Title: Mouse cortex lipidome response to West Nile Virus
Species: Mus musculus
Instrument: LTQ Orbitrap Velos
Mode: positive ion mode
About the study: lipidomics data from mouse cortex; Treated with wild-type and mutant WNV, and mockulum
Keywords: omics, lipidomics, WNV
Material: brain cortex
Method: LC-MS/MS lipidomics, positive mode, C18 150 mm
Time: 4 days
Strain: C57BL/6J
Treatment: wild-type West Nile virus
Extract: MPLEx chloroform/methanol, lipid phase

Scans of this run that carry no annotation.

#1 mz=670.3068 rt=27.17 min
Mass | intensity
662.2220 | 0.343
655.4456 | 0.076
653.5649 | 0.243
652.6976 | 0.123
643.7530 | 0.135
635.2643 | 0.088
634.4810 | 0.106
629.6605 | 0.158
627.3980 | 0.060
620.4642 | 0.078
614.5515 | 0.053
612.5285 | 0.185
611.3483 | 0.066
602.6768 | 0.097
592.1938 | 0.077
588.3670 | 0.057
587.4650 | 0.076
573.3916 | 1.000
551.6692 | 0.076
541.4866 | 0.056
528.3464 | 0.055
526.2775 | 0.064
511.4572 | 0.075
509.1026 | 0.072
499.1068 | 0.059
429.2417 | 0.053
413.0132 | 0.059
409.2599 | 0.083
404.9992 | 0.088
393.3622 | 0.056
377.3153 | 0.135
369.1176 | 0.101
367.1783 | 0.078
335.1004 | 0.055
300.2594 | 0.070
227.1575 | 0.231

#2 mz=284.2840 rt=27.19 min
Mass | intensity
267.2273 | 1.000
266.2274 | 0.793
265.2342 | 0.037
249.1996 | 0.457
248.2259 | 0.407
247.2477 | 0.067
228.2728 | 0.021
227.2291 | 0.024
214.1964 | 0.027
213.1737 | 0.035
200.2182 | 0.027
199.1885 | 0.039
192.1478 | 0.026
185.2195 | 0.032
184.2140 | 0.020
178.1288 | 0.024
171.1800 | 0.030
170.1765 | 0.023
165.1854 | 0.024
164.1909 | 0.027
153.1415 | 0.022
152.1577 | 0.027
151.1397 | 0.028
150.1746 | 0.025
149.0948 | 0.025
143.1553 | 0.020
138.0957 | 0.025
137.1148 | 0.022
136.1078 | 0.024

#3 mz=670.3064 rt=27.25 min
Mass | intensity
662.4325 | 0.281
653.5031 | 0.285
651.8963 | 1.000
634.4930 | 0.491
627.4215 | 0.234
625.7339 | 0.431
614.3521 | 0.760
613.7356 | 0.653
612.5145 | 0.373
611.6304 | 0.377
610.3960 | 0.435
607.9116 | 0.532
596.0333 | 0.359
593.5976 | 0.274
585.0773 | 0.779
582.3561 | 0.275
571.5325 | 0.499
570.4199 | 0.612
549.5519 | 0.203
545.4393 | 0.276
530.2261 | 0.231
529.3481 | 0.207
497.5473 | 0.203
480.5251 | 0.239
455.4300 | 0.281
442.2143 | 0.244
414.6891 | 0.344
384.3755 | 0.234
372.4359 | 0.450
363.0845 | 0.228
339.1952 | 0.642
298.3136 | 0.665
272.2431 | 0.220
255.1660 | 0.254
227.2521 | 0.307
198.1850 | 0.246

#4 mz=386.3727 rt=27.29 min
Mass | intensity
370.1025 | 0.056
369.2589 | 0.470
368.3557 | 1.000
352.2637 | 0.084
342.2432 | 0.309
341.2474 | 0.209
330.2223 | 0.190
329.0701 | 0.074
328.2715 | 0.103
326.1090 | 0.274
324.8856 | 0.114
320.6706 | 0.139
300.9474 | 0.069
289.9098 | 0.062
278.0034 | 0.085
272.2303 | 0.066
270.0261 | 0.065
267.9378 | 0.150
267.1778 | 0.059
265.2207 | 0.058
263.7489 | 0.213
260.2222 | 0.085
254.7755 | 0.083
240.1219 | 0.210
231.1814 | 0.069
228.1904 | 0.069
220.0811 | 0.114
204.2463 | 0.125
201.1509 | 0.119
194.1008 | 0.071
190.9122 | 0.085
186.1540 | 0.055
179.0759 | 0.064
177.1498 | 0.051
165.1203 | 0.064
123.1222 | 0.094

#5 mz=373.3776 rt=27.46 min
Mass | intensity
362.9894 | 0.076
357.2571 | 0.217
356.3039 | 0.242
355.3802 | 1.000
345.3355 | 0.075
343.1551 | 0.063
341.2529 | 0.068
331.1918 | 0.244
328.4053 | 0.131
327.2602 | 0.224
315.1094 | 0.151
313.7964 | 0.127
313.0102 | 0.140
306.2106 | 0.083
299.0328 | 0.076
296.1269 | 0.065
291.2207 | 0.104
285.2125 | 0.059
284.2990 | 0.106
261.2460 | 0.071
260.1630 | 0.100
256.9968 | 0.063
251.1040 | 0.259
249.1998 | 0.096
221.0350 | 0.076
214.9528 | 0.060
207.2131 | 0.214
203.1940 | 0.074
199.0374 | 0.070
187.1078 | 0.451
177.0855 | 0.114
147.0227 | 0.078
143.0020 | 0.079
135.0824 | 0.164
119.0969 | 0.113
111.1138 | 0.080

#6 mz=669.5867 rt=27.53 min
Mass | intensity
652.4728 | 0.100
651.4768 | 0.203
637.5505 | 0.037
626.5497 | 0.023
624.2510 | 0.021
614.2538 | 0.098
613.3994 | 1.000
611.4451 | 0.104
610.0033 | 0.028
595.2616 | 0.030
586.6228 | 0.025
585.0192 | 0.036
584.0804 | 0.022
578.1733 | 0.021
571.5400 | 0.109
558.6606 | 0.025
557.2167 | 0.061
537.3294 | 0.028
528.5186 | 0.040
527.5286 | 0.027
505.2923 | 0.031
464.3149 | 0.022
426.3846 | 0.024
377.2415 | 0.156
372.2448 | 0.032
370.2642 | 0.045
369.2057 | 0.022
332.2214 | 0.072
298.3106 | 0.108
280.2559 | 0.041
279.3362 | 0.023
254.9915 | 0.023
230.1266 | 0.027

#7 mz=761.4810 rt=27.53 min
Mass | intensity
452.2159 | 0.026
207.1375 | 0.258
191.1427 | 1.000
189.1264 | 0.021
185.0768 | 0.064
184.0730 | 0.654
165.0903 | 0.024
163.1482 | 0.025
151.0751 | 0.311
149.0955 | 0.041
135.0801 | 0.094

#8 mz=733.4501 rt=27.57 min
Mass | intensity
727.0433 | 0.087
716.4160 | 0.490
715.6460 | 1.000
714.9429 | 0.520
705.5183 | 0.124
701.5978 | 0.098
696.5013 | 0.128
691.7668 | 0.090
689.3721 | 0.273
675.5635 | 0.141
673.4713 | 0.249
672.5465 | 0.099
671.5123 | 0.105
670.5288 | 0.486
663.8405 | 0.088
653.5046 | 0.223
652.2755 | 0.111
648.1171 | 0.374
646.3853 | 0.157
643.6955 | 0.095
635.6078 | 0.309
607.2797 | 0.187
601.6184 | 0.341
566.5771 | 0.114
513.3285 | 0.108
491.2747 | 0.087
480.0670 | 0.153
467.3706 | 0.205
462.8072 | 0.141
435.4535 | 0.238
424.1206 | 0.115
362.3675 | 0.112
356.2343 | 0.091
339.2696 | 0.102
307.3557 | 0.107
183.9995 | 0.621

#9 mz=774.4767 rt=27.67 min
Mass | intensity
757.5575 | 0.089
756.5460 | 1.000
744.1603 | 0.062
742.7999 | 0.097
738.9440 | 0.206
731.6490 | 0.217
730.5551 | 0.068
729.6912 | 0.185
716.4072 | 0.140
715.6182 | 0.097
714.2887 | 0.198
711.5104 | 0.127
689.0363 | 0.092
676.6218 | 0.296
675.8240 | 0.088
660.4347 | 0.055
634.5280 | 0.097
633.5074 | 0.082
631.7205 | 0.077
616.5637 | 0.058
596.2808 | 0.104
588.7267 | 0.066
568.5687 | 0.063
556.6003 | 0.083
533.6136 | 0.066
518.5232 | 0.121
508.3534 | 0.055
503.6883 | 0.081
466.4158 | 0.089
417.2057 | 0.068
399.2607 | 0.055
336.2824 | 0.055
314.2746 | 0.068
313.3651 | 0.065
255.2454 | 0.051
224.7560 | 0.077

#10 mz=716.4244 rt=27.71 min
Mass | intensity
698.4564 | 0.135
697.6954 | 0.059
680.4613 | 0.024
673.5950 | 0.084
660.3229 | 0.351
659.3234 | 0.030
657.7699 | 0.086
647.4624 | 0.028
631.3265 | 0.072
620.2938 | 0.026
604.2921 | 0.259
603.4498 | 0.071
602.4537 | 0.048
549.1111 | 0.034
548.1517 | 0.687
546.3705 | 0.037
531.3514 | 0.034
510.3910 | 0.120
508.3038 | 0.094
496.0480 | 0.022
490.1278 | 0.041
476.1803 | 0.026
466.2048 | 0.059
454.1792 | 0.022
452.2507 | 0.026
410.1365 | 1.000
391.3405 | 0.022
379.8778 | 0.028
358.9519 | 0.024
285.0111 | 0.078
207.0932 | 0.643
191.1490 | 0.123
189.1095 | 0.026
165.0154 | 0.025
151.0081 | 0.045
149.1284 | 0.040

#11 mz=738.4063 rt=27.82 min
Mass | intensity
738.4068 | 1.000
549.2750 | 0.051
548.2723 | 0.334
532.2754 | 0.009
530.2620 | 0.018
311.2910 | 0.008
214.1276 | 0.013
213.1246 | 0.243
191.1425 | 0.039
184.0734 | 0.016
128.9533 | 0.008

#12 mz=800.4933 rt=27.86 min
Mass | intensity
791.5255 | 0.094
783.5326 | 0.237
782.5593 | 1.000
757.5386 | 0.190
755.3654 | 0.051
741.4330 | 0.439
739.3770 | 0.071
716.3822 | 0.045
715.5200 | 0.073
713.5314 | 0.146
700.5411 | 0.052
677.4385 | 0.060
676.4839 | 0.042
659.5275 | 0.264
658.4305 | 0.047
657.5354 | 0.063
655.5701 | 0.055
650.4559 | 0.184
641.4181 | 0.081
637.4989 | 0.063
581.2983 | 0.049
544.2499 | 0.083
533.6726 | 0.066
524.6214 | 0.069
516.3502 | 0.081
494.2241 | 0.050
482.3696 | 0.068
481.0164 | 0.134
444.2449 | 0.047
432.3499 | 0.092
422.1528 | 0.061
391.0999 | 0.045
380.1968 | 0.046
359.2185 | 0.083
305.2317 | 0.044
301.2572 | 0.260

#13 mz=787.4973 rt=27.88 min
Mass | intensity
778.4745 | 0.205
769.5385 | 1.000
744.3071 | 0.296
743.3191 | 0.211
742.2780 | 0.081
730.4230 | 0.086
728.3352 | 0.080
727.1597 | 0.211
716.6550 | 0.089
703.0099 | 0.306
700.5504 | 0.300
696.3538 | 0.125
689.6213 | 0.204
678.8932 | 0.232
677.3055 | 0.075
671.0542 | 0.086
657.4619 | 0.108
647.2798 | 0.094
646.5605 | 0.128
610.2829 | 0.106
569.3289 | 0.111
524.2996 | 0.346
521.0913 | 0.282
508.2748 | 0.113
503.2038 | 0.354
474.6898 | 0.097
468.1866 | 0.083
459.1492 | 0.081
447.0831 | 0.132
366.9735 | 0.206
361.2653 | 0.078
279.1186 | 0.116
221.0244 | 0.207
219.0453 | 0.115
210.9971 | 0.113
185.1053 | 0.117

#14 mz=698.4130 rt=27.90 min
Mass | intensity
686.6843 | 0.050
682.1951 | 0.029
681.5383 | 0.250
680.6116 | 0.122
679.6816 | 0.033
655.5178 | 0.095
654.2875 | 0.041
653.3300 | 0.723
652.3830 | 0.048
642.4057 | 1.000
635.6490 | 0.035
620.2279 | 0.045
614.2620 | 0.050
613.2310 | 0.040
609.2256 | 0.030
600.5086 | 0.708
599.5356 | 0.277
586.3494 | 0.105
578.4848 | 0.058
557.3970 | 0.026
548.2653 | 0.037
527.2667 | 0.055
517.3511 | 0.039
508.2721 | 0.053
452.3334 | 0.138
443.1887 | 0.040
424.3897 | 0.038
418.3033 | 0.035
396.3219 | 0.033
346.7740 | 0.041
324.8151 | 0.027
315.2398 | 0.110
311.2925 | 0.130
277.2532 | 0.026
191.0891 | 0.025
174.9782 | 0.036

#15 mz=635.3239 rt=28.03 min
Mass | intensity
617.2222 | 0.027
579.2560 | 1.000
523.2139 | 0.192
467.1634 | 0.041
271.2010 | 0.057
241.1478 | 0.058
219.1115 | 0.092

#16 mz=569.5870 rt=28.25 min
Mass | intensity
478.1301 | 0.028
384.7292 | 0.033
286.3008 | 0.486
285.2979 | 1.000
285.1828 | 0.064
284.2943 | 0.585
233.0844 | 0.071
206.0741 | 0.029
164.9200 | 0.067
130.1577 | 0.037
128.9535 | 0.057

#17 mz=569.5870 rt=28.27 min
Mass | intensity
551.4025 | 0.035
440.3398 | 0.023
286.2358 | 0.575
285.2467 | 1.000
284.2321 | 0.613

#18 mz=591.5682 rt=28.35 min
Mass | intensity
583.0472 | 0.042
582.3355 | 0.093
575.5450 | 0.029
574.4283 | 0.359
573.5026 | 0.507
556.5566 | 0.057
555.5139 | 0.047
543.7341 | 0.021
538.4477 | 0.024
537.5096 | 0.041
534.1351 | 0.038
533.2812 | 0.087
531.0668 | 0.064
529.4753 | 0.026
528.2139 | 0.029
508.6094 | 0.025
507.2330 | 0.049
505.9380 | 0.033
503.4152 | 0.064
492.2812 | 0.022
489.2353 | 0.021
477.4896 | 0.026
475.4740 | 0.038
465.3694 | 0.026
461.3072 | 0.045
450.0325 | 0.028
448.1884 | 0.037
397.2296 | 0.021
393.4111 | 0.043
325.2604 | 0.021
309.2341 | 0.039
308.2081 | 0.809
307.2020 | 1.000
306.2114 | 0.930
297.3120 | 0.024
284.2643 | 0.096

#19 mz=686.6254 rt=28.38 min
Mass | intensity
669.3521 | 0.036
668.5377 | 0.127
662.5009 | 0.073
650.4845 | 0.067
643.7181 | 0.072
630.3589 | 0.058
628.1511 | 0.034
626.6634 | 0.071
623.6361 | 0.502
601.5350 | 0.039
588.6289 | 0.023
577.9300 | 0.036
546.7189 | 0.038
546.0741 | 0.058
545.4146 | 1.000
452.4899 | 0.022
431.2543 | 0.090
429.0973 | 0.023
404.3910 | 0.050
403.1326 | 0.235
399.6582 | 0.023
380.0504 | 0.043
346.1071 | 0.036
341.4217 | 0.040
248.3039 | 0.021

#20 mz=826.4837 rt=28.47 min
Mass | intensity
826.4815 | 0.032
767.4161 | 0.329
750.3879 | 0.037
684.3408 | 0.052
643.4227 | 0.154
505.3079 | 0.039
447.2867 | 0.020
341.3040 | 0.023
303.1257 | 0.074
220.0521 | 0.037
206.0728 | 0.036
184.0732 | 1.000
124.9998 | 0.023
104.1070 | 0.024

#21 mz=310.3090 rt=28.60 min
Mass | intensity
292.3002 | 0.092
275.2812 | 1.000
240.2536 | 0.521
226.2415 | 0.645
177.1409 | 0.231
170.1397 | 0.474

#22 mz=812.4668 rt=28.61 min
Mass | intensity
753.3983 | 0.180
629.4065 | 0.077
605.5473 | 0.049
546.3328 | 0.027
447.2860 | 0.027
341.3039 | 0.033
289.1095 | 0.064
227.1999 | 0.043
207.9975 | 0.194
206.0727 | 0.031
206.0360 | 0.024
199.1686 | 0.043
184.0729 | 1.000
124.9996 | 0.023
120.9658 | 0.029
104.1068 | 0.023

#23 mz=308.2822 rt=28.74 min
Mass | intensity
308.2824 | 1.000
291.2684 | 0.038
290.1746 | 0.034
164.9209 | 0.045

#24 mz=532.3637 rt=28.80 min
Mass | intensity
489.2942 | 1.000
487.2938 | 0.193
471.2842 | 0.133
457.4281 | 0.048
443.4135 | 0.046
431.2340 | 0.474
375.1713 | 0.634
369.3360 | 0.070
300.2848 | 0.037
213.1247 | 0.489
211.8228 | 0.034
191.1425 | 0.188
177.9287 | 0.041
172.1633 | 0.043
128.9532 | 0.137
128.0454 | 0.050
120.9668 | 0.042
113.8549 | 0.037
99.1005 | 0.036

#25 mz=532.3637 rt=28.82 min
Mass | intensity
523.9955 | 0.031
515.4423 | 0.216
514.3757 | 0.510
513.4233 | 0.051
496.4718 | 0.026
490.0551 | 0.025
489.2189 | 0.471
487.3007 | 1.000
485.4485 | 0.029
474.3428 | 0.031
471.3487 | 0.351
469.4234 | 0.052
459.4543 | 0.022
458.4558 | 0.022
448.2059 | 0.024
447.0876 | 0.076
431.3212 | 0.233
413.3742 | 0.030
375.2231 | 0.044
369.4150 | 0.020
165.0209 | 0.020

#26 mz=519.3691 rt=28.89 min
Mass | intensity
474.3127 | 0.403
418.2498 | 1.000
362.1872 | 0.768
306.1235 | 0.028

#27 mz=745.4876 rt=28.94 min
Mass | intensity
728.3993 | 0.024
727.6407 | 0.067
726.8207 | 0.054
701.0984 | 0.021
700.4213 | 1.000
699.6226 | 0.093
660.2220 | 0.046
647.6096 | 0.119
646.5079 | 0.025
644.3463 | 0.930
642.3060 | 0.029
603.8964 | 0.021
588.2941 | 0.313
555.3490 | 0.287
554.2947 | 0.228
532.2134 | 0.331
508.3174 | 0.062
466.2123 | 0.048
463.4108 | 0.022
452.4034 | 0.022
410.1892 | 0.298
325.1326 | 0.062
269.0915 | 0.027
219.0923 | 0.021
191.0242 | 0.573
163.1594 | 0.026

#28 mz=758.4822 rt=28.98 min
Mass | intensity
684.1238 | 0.034
619.1407 | 0.030
614.2360 | 0.036
503.1153 | 0.029
428.3924 | 0.031
415.0353 | 0.103
359.0266 | 0.137
355.0680 | 0.069
341.0139 | 0.074
299.0605 | 0.170
285.0096 | 0.033
281.0507 | 0.158
279.7498 | 0.035
255.2313 | 0.337
248.2045 | 0.032
239.1106 | 0.035
227.1999 | 0.317
225.0421 | 0.084
221.0832 | 0.075
184.0728 | 1.000
149.0445 | 0.130
133.0849 | 0.093
95.8684 | 0.032
94.0301 | 0.031

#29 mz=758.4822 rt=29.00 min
Mass | intensity
750.0912 | 0.635
741.5856 | 0.599
740.6554 | 0.840
739.8362 | 0.092
730.5212 | 0.157
722.4441 | 0.115
716.2878 | 0.116
714.5543 | 0.089
702.5668 | 0.117
700.4880 | 0.184
699.5283 | 0.166
698.5747 | 0.158
695.4121 | 0.090
682.4445 | 0.100
679.5571 | 0.084
673.4435 | 0.119
660.4059 | 0.156
657.5345 | 0.104
640.3563 | 0.094
617.5232 | 0.231
604.5957 | 0.092
573.5406 | 0.254
510.5381 | 0.084
504.1082 | 0.100
503.1796 | 1.000
475.5690 | 0.091
472.8699 | 0.092
429.0502 | 0.696
392.3076 | 0.096
355.1533 | 0.106
341.1149 | 0.189
281.0910 | 0.798
255.2666 | 0.715
227.0885 | 0.656
220.1881 | 0.088
184.0571 | 0.287

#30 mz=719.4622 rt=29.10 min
Mass | intensity
719.4583 | 0.513
621.4841 | 0.080
599.4971 | 0.026
478.7459 | 0.020
463.2193 | 0.066
437.2043 | 0.036
193.1487 | 0.161
192.1459 | 0.735
191.1426 | 1.000
184.0744 | 0.028
163.1472 | 0.062
150.0984 | 0.022
149.0954 | 0.049
136.0833 | 0.057
135.0801 | 0.130
128.9535 | 0.024

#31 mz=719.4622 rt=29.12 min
Mass | intensity
702.4807 | 1.000
701.3961 | 0.231
676.4673 | 0.104
671.1064 | 0.032
666.4740 | 0.072
665.7518 | 0.029
664.4265 | 0.055
663.5164 | 0.085
661.4775 | 0.071
659.7672 | 0.063
648.6021 | 0.050
646.4087 | 0.181
644.8535 | 0.034
638.1310 | 0.029
635.1060 | 0.049
634.2661 | 0.048
625.3376 | 0.047
621.5388 | 0.450
617.6066 | 0.036
604.5643 | 0.042
590.3918 | 0.057
561.0645 | 0.030
536.3700 | 0.039
534.4139 | 0.065
510.2947 | 0.042
499.1724 | 0.028
491.5354 | 0.039
465.3289 | 0.083
463.3283 | 0.241
458.2666 | 0.036
452.9276 | 0.026
441.2526 | 0.041
397.1442 | 0.048
378.1671 | 0.027
352.3163 | 0.030
184.9287 | 0.044

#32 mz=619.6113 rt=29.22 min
Mass | intensity
610.4602 | 0.244
603.3575 | 0.134
602.3505 | 0.373
601.5120 | 0.106
589.3690 | 0.278
584.6116 | 0.336
575.3502 | 0.205
574.5211 | 0.440
573.5435 | 0.123
563.2147 | 0.165
561.4684 | 0.962
559.6719 | 0.406
556.4161 | 0.180
545.7865 | 0.108
544.7214 | 0.098
537.2939 | 0.115
533.9407 | 0.212
529.3799 | 0.160
487.3048 | 0.219
481.3297 | 0.134
441.1171 | 0.140
419.4297 | 0.103
402.9607 | 0.116
377.6730 | 0.196
367.2769 | 0.097
366.0930 | 0.142
337.3550 | 0.186
335.3002 | 0.141
332.2033 | 0.198
310.1844 | 1.000
303.3615 | 0.138
289.3447 | 0.116
243.2859 | 0.242
184.0224 | 0.477
179.0961 | 0.107
169.0339 | 0.103

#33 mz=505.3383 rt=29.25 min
Mass | intensity
497.0346 | 0.126
488.9834 | 0.046
488.3202 | 0.325
487.3676 | 1.000
478.3375 | 0.023
469.4257 | 0.050
461.2012 | 0.021
460.2615 | 0.186
459.5143 | 0.064
447.2716 | 0.043
446.2239 | 0.042
445.1938 | 0.056
444.3813 | 0.059
442.3818 | 0.049
423.2910 | 0.071
421.1446 | 0.036
419.8965 | 0.041
417.9899 | 0.025
417.1654 | 0.041
385.1255 | 0.026
376.6683 | 0.026
375.2406 | 0.022
370.7816 | 0.021
351.2897 | 0.023
307.2350 | 0.021
291.2402 | 0.028
195.2011 | 0.028
193.0929 | 0.022

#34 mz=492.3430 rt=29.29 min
Mass | intensity
483.8911 | 0.034
475.2781 | 0.430
474.3660 | 0.825
473.3653 | 0.116
464.8778 | 0.074
457.2853 | 0.035
451.2193 | 0.049
447.3752 | 1.000
446.3591 | 0.142
436.3514 | 0.051
434.3298 | 0.089
432.2782 | 0.059
431.4359 | 0.106
429.3214 | 0.148
428.2852 | 0.062
419.3644 | 0.047
416.0335 | 0.037
408.0732 | 0.054
406.9483 | 0.146
394.1911 | 0.089
393.3026 | 0.046
386.0096 | 0.036
384.1150 | 0.039
365.0172 | 0.037
363.1605 | 0.053
341.0241 | 0.049
334.2503 | 0.050
332.3715 | 0.045
319.2146 | 0.035
299.2095 | 0.036
239.0834 | 0.067
210.0657 | 0.042
163.0822 | 0.035
141.0171 | 0.033
137.1470 | 0.042
126.9776 | 0.036

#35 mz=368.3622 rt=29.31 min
Mass | intensity
351.2319 | 0.407
350.3018 | 1.000
336.3033 | 0.166
333.2607 | 0.161
332.3929 | 0.043
327.0895 | 0.315
326.3008 | 0.102
323.2888 | 0.210
322.2354 | 0.038
312.3356 | 0.042
311.1147 | 0.057
309.8129 | 0.063
308.2449 | 0.118
294.1293 | 0.073
284.2436 | 0.062
282.8917 | 0.083
280.2812 | 0.035
278.2221 | 0.082
276.3442 | 0.046
275.2840 | 0.035
266.2680 | 0.057
265.0920 | 0.042
258.3135 | 0.040
254.0822 | 0.035
253.2123 | 0.034
234.2169 | 0.068
233.1945 | 0.036
207.2400 | 0.065
200.0246 | 0.037
186.9346 | 0.067
179.1794 | 0.062
175.2128 | 0.032
165.1755 | 0.030
163.0511 | 0.032
130.0848 | 0.039
106.1152 | 0.060

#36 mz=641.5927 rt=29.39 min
Mass | intensity
624.4179 | 0.270
623.4523 | 1.000
615.3813 | 0.047
610.5580 | 0.059
605.3967 | 0.056
597.2454 | 0.125
596.3127 | 0.199
595.3196 | 0.099
585.3911 | 0.056
583.3973 | 0.176
582.4115 | 0.104
581.4750 | 0.150
567.4141 | 0.099
560.5284 | 0.118
559.0635 | 0.071
557.2005 | 0.063
556.3683 | 0.337
554.6425 | 0.092
543.2476 | 0.057
507.4495 | 0.100
500.4568 | 0.094
462.4132 | 0.052
448.3721 | 0.058
445.1226 | 0.046
429.9585 | 0.046
425.2975 | 0.047
421.3292 | 0.114
419.4319 | 0.155
342.3172 | 0.071
340.3517 | 0.046
332.2252 | 0.173
329.9873 | 0.048
309.1440 | 0.095
283.2044 | 0.079
258.0563 | 0.048
253.1591 | 0.062

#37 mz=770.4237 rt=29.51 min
Mass | intensity
753.4415 | 0.053
728.2368 | 0.023
727.3652 | 1.000
647.4205 | 0.098
629.3994 | 0.167
548.3970 | 0.173
341.3221 | 0.030
223.0017 | 0.106
205.9956 | 0.045

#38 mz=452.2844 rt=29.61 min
Mass | intensity
434.4126 | 0.598
420.3480 | 1.000
416.3355 | 0.547
369.1147 | 0.594
290.0518 | 0.520
245.7262 | 0.518
155.0707 | 0.535
151.8121 | 0.426
151.1488 | 0.620
125.8806 | 0.606
112.9733 | 0.509
109.1005 | 0.654

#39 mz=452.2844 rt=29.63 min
Mass | intensity
443.8718 | 0.068
436.3141 | 0.604
435.3809 | 0.901
434.5004 | 1.000
433.0503 | 0.119
420.3741 | 0.148
417.3871 | 0.083
416.3489 | 0.267
408.3426 | 0.051
407.3535 | 0.981
406.4385 | 0.257
397.7696 | 0.082
396.2873 | 0.064
393.9477 | 0.057
392.3387 | 0.050
389.2437 | 0.120
378.0174 | 0.054
367.0558 | 0.251
354.2891 | 0.081
348.8974 | 0.042
344.0446 | 0.079
332.3098 | 0.047
309.1223 | 0.048
303.0029 | 0.052
295.1334 | 0.069
288.3364 | 0.054
284.1812 | 0.061
280.2209 | 0.054
234.1519 | 0.073
210.1531 | 0.077
205.9749 | 0.093
199.1480 | 0.069
183.0102 | 0.072
168.0999 | 0.062
166.1768 | 0.125
135.1442 | 0.097

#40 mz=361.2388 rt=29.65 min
Mass | intensity
344.2425 | 0.313
343.2326 | 0.425
342.1576 | 0.079
333.3062 | 0.075
330.2231 | 0.527
325.2874 | 0.081
316.1555 | 0.048
315.2142 | 0.055
312.2615 | 0.123
305.2310 | 0.070
301.1836 | 0.096
287.2148 | 0.093
277.1503 | 0.051
269.2208 | 0.107
263.1838 | 0.102
261.2293 | 0.080
249.1865 | 0.049
238.0892 | 0.102
235.1622 | 0.061
221.0104 | 0.097
219.9791 | 1.000
209.2598 | 0.046
208.1227 | 0.756
205.8696 | 0.097
203.1511 | 0.077
191.2137 | 0.060
187.1045 | 0.057
184.1347 | 0.262
177.0834 | 0.068
170.1711 | 0.073
164.1175 | 0.059
163.1471 | 0.047
161.2018 | 0.071
154.0373 | 0.105
151.1247 | 0.093
149.1671 | 0.067
